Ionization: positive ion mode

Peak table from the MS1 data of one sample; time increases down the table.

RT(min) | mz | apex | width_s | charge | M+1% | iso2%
3.33 | 850.070 | 3.0e3 | 5 | - | - | -
3.33 | 604.297 | 2.7e3 | 3 | - | - | -
3.33 | 939.962 | 1.3e4 | 5 | - | - | -
3.33 | 769.617 | 1.0e4 | 5 | - | - | -
3.33 | 939.748 | 9.5e3 | 2 | 3 | 136 | -
3.33 | 766.861 | 8.1e3 | 5 | - | - | -
3.33 | 857.480 | 7.0e3 | 3 | - | - | -
3.33 | 712.228 | 5.9e3 | 4 | - | - | -
3.33 | 767.015 | 5.2e3 | 4 | - | - | -
3.33 | 952.536 | 5.1e3 | 3 | - | - | -
3.33 | 952.634 | 5.0e3 | 4 | - | - | -
3.33 | 712.369 | 3.5e3 | 3 | - | - | -
3.33 | 857.775 | 3.4e3 | 2 | - | - | -
3.33 | 247.086 | 3.3e3 | 3 | - | - | -
3.33 | 944.069 | 3.1e3 | 2 | - | - | -
3.33 | 848.371 | 2.9e3 | 2 | - | - | -
3.33 | 771.337 | 2.6e3 | 2 | - | - | -
3.33 | 944.294 | 2.6e3 | 3 | - | - | -
3.34 | 846.272 | 1.6e4 | 3 | - | - | -
3.34 | 779.524 | 9.2e3 | 2 | - | - | -
3.34 | 846.473 | 6.9e3 | 2 | - | - | -
3.34 | 952.524 | 6.2e3 | 3 | - | - | -
3.34 | 952.749 | 5.0e3 | 3 | - | - | -
3.34 | 779.888 | 4.3e3 | 4 | - | - | -
3.34 | 940.519 | 3.1e3 | 2 | - | - | -
3.34 | 848.276 | 3.0e3 | 4 | - | - | -
3.34 | 767.165 | 2.6e3 | 5 | - | - | -
3.34 | 705.474 | 1.3e4 | 3 | - | - | -
3.34 | 939.847 | 1.3e4 | 3 | - | - | -
3.34 | 766.942 | 6.1e3 | 3 | - | - | -
3.34 | 996.506 | 4.2e3 | 5 | - | - | -
3.34 | 849.972 | 4.0e3 | 2 | - | - | -
3.34 | 245.914 | 2.9e3 | 3 | - | - | -
3.34 | 762.377 | 2.8e3 | 3 | 2 | 77 | -
3.34 | 944.173 | 2.8e3 | 2 | - | - | -
3.35 | 848.463 | 2.7e3 | 3 | - | - | -
3.35 | 651.059 | 1.2e4 | 1 | - | - | -
3.35 | 939.742 | 9.6e3 | 2 | - | - | -
3.35 | 714.730 | 8.0e3 | 3 | - | - | -
3.35 | 370.509 | 6.3e3 | 3 | 3 | 68 | -
3.35 | 236.999 | 5.8e3 | 7 | - | - | -
3.35 | 738.389 | 3.2e3 | 2 | - | - | -
3.36 | 298.039 | 4.6e3 | 13 | - | - | -
3.36 | 555.260 | 4.4e3 | 2 | 2 | 62 | -
3.36 | 738.140 | 4.1e3 | 2 | 2 | 49 | -
3.36 | 722.889 | 3.5e3 | 2 | 2 | 91 | -
3.36 | 563.764 | 5.3e3 | 2 | 2 | 64 | -
3.36 | 940.410 | 4.0e3 | 4 | - | - | -
3.37 | 940.064 | 1.3e4 | 3 | - | - | -
3.37 | 940.296 | 6.3e3 | 7 | - | - | -
3.37 | 257.135 | 4.4e3 | 3 | 1 | 28 | -
3.37 | 171.992 | 2.7e3 | 88 | - | - | -
3.37 | 940.184 | 9.8e3 | 5 | - | - | -
3.37 | 999.005 | 4.7e3 | 2 | - | - | -
3.37 | 942.398 | 3.4e3 | 4 | - | - | -
3.38 | 218.977 | 4.3e3 | 3 | - | - | -
3.38 | 324.175 | 2.8e3 | 2 | - | - | -
3.38 | 998.631 | 1.0e4 | 2 | - | - | -
3.38 | 998.756 | 9.4e3 | 3 | - | - | -
3.38 | 341.130 | 4.2e3 | 2 | - | - | -
3.38 | 236.073 | 2.9e3 | 3 | - | - | -
3.39 | 697.337 | 5.1e3 | 2 | 3 | 110 | -
3.39 | 922.620 | 3.6e3 | 4 | - | - | -
3.39 | 922.735 | 3.1e3 | 4 | - | - | -
3.40 | 830.761 | 4.6e3 | 5 | - | - | -
3.40 | 922.505 | 3.4e3 | 3 | - | - | -
3.41 | 256.954 | 3.9e3 | 4 | - | - | -
3.41 | 888.010 | 3.4e3 | 2 | - | - | -
3.42 | 634.818 | 4.5e3 | 2 | 2 | 64 | -
3.42 | 933.189 | 4.0e3 | 3 | - | - | -
3.42 | 932.890 | 3.5e3 | 4 | - | - | -
3.42 | 388.192 | 1.5e4 | 2 | 2 | 40 | -
3.43 | 712.083 | 3.3e3 | 2 | - | - | -
3.44 | 278.027 | 3.3e3 | 5 | - | - | -
3.44 | 245.917 | 2.9e3 | 11 | - | - | -
3.45 | 344.874 | 3.1e3 | 24 | - | - | -
3.46 | 219.896 | 2.8e3 | 16 | - | - | -
3.46 | 603.297 | 2.6e3 | 2 | - | - | -
3.46 | 301.073 | 2.9e3 | 7 | - | - | -
3.47 | 218.148 | 7.0e3 | 5 | - | - | -
3.47 | 115.960 | 3.7e3 | 64 | - | - | -
3.47 | 236.070 | 3.1e3 | 5 | - | - | -
3.47 | 724.001 | 3.9e3 | 4 | - | - | -
3.47 | 775.713 | 3.1e3 | 3 | - | - | -
3.47 | 573.275 | 3.0e3 | 2 | 2 | 55 | -
3.47 | 580.972 | 2.8e3 | 2 | 3 | 110 | -
3.48 | 304.247 | 1.0e4 | 2 | - | - | -
3.48 | 835.005 | 6.0e3 | 2 | - | - | -
3.48 | 775.577 | 5.6e3 | 4 | - | - | -
3.48 | 835.159 | 5.5e3 | 3 | - | - | -
3.48 | 904.498 | 3.7e3 | 5 | - | - | -
3.48 | 218.151 | 7.0e3 | 4 | 1 | 17 | -
3.48 | 617.310 | 5.9e3 | 3 | - | - | -
3.48 | 256.958 | 3.6e3 | 2 | - | - | -
3.48 | 678.693 | 2.8e3 | 4 | - | - | -
3.49 | 775.437 | 7.9e3 | 2 | - | - | -
3.49 | 359.104 | 2.6e3 | 2 | - | - | -
3.50 | 331.210 | 1.1e4 | 4 | - | - | -
3.50 | 236.999 | 6.1e3 | 21 | - | - | -
3.50 | 167.549 | 4.8e3 | 3 | - | - | -
